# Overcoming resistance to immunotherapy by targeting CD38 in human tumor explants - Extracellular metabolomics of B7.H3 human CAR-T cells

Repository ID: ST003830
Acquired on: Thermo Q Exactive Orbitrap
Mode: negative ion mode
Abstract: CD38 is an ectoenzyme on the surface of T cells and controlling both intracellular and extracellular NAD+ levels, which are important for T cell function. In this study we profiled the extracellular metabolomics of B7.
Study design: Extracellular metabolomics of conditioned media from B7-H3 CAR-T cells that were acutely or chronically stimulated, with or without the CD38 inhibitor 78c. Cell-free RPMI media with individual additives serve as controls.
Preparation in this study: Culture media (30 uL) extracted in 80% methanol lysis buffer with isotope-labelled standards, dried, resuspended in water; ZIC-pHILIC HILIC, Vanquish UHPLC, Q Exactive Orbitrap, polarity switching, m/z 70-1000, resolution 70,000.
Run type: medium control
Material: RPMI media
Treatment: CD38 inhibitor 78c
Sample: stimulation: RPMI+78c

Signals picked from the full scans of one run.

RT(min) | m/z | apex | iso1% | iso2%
13.93 | 132.086 | 2.8e6 | - | -
13.95 | 94.980 | 1.8e7 | - | -
13.95 | 128.035 | 3.1e6 | - | -
13.99 | 195.086 | 4.0e6 | 7 | -
14.03 | 173.104 | 3.2e8 | 7 | -
14.03 | 131.082 | 6.9e7 | 0 | -
14.03 | 521.326 | 1.8e7 | 21 | -
14.03 | 347.216 | 1.5e7 | 13 | 1
14.03 | 156.077 | 7.6e6 | - | -
14.03 | 132.086 | 3.6e6 | 3 | -
14.03 | 696.444 | 2.8e6 | 20 | -
14.08 | 695.441 | 8.9e6 | - | -
14.08 | 369.198 | 5.8e6 | - | -
14.08 | 174.101 | 4.4e6 | 6 | -
14.08 | 183.112 | 3.0e6 | - | -
14.12 | 128.035 | 3.2e6 | - | -
14.14 | 101.024 | 3.0e6 | - | -
14.28 | 101.024 | 2.8e6 | - | -
14.33 | 172.958 | 1.2e7 | - | -
14.33 | 154.947 | 3.4e6 | - | -
14.49 | 94.980 | 1.7e7 | 0 | -
14.76 | 194.905 | 2.2e7 | - | -
14.76 | 272.883 | 8.0e6 | - | -
14.76 | 195.905 | 3.5e6 | 8 | 3
14.92 | 94.980 | 1.6e7 | - | -
15.31 | 191.019 | 3.2e6 | 6 | 1
15.51 | 254.981 | 3.4e6 | 6 | 4
15.57 | 94.980 | 1.5e7 | - | -
15.94 | 94.980 | 1.4e7 | - | -
16.00 | 94.980 | 1.3e7 | - | -
16.58 | 94.980 | 1.3e7 | - | -
16.73 | 94.981 | 1.3e7 | - | -
16.79 | 94.980 | 1.3e7 | - | -
17.27 | 100.985 | 3.4e6 | - | -
17.41 | 140.978 | 9.1e6 | - | -
17.50 | 94.980 | 1.0e7 | - | -
17.58 | 96.988 | 7.5e6 | - | -
17.58 | 145.983 | 4.8e6 | - | -
17.60 | 140.978 | 2.5e7 | 1 | -
17.60 | 144.975 | 1.3e7 | - | -
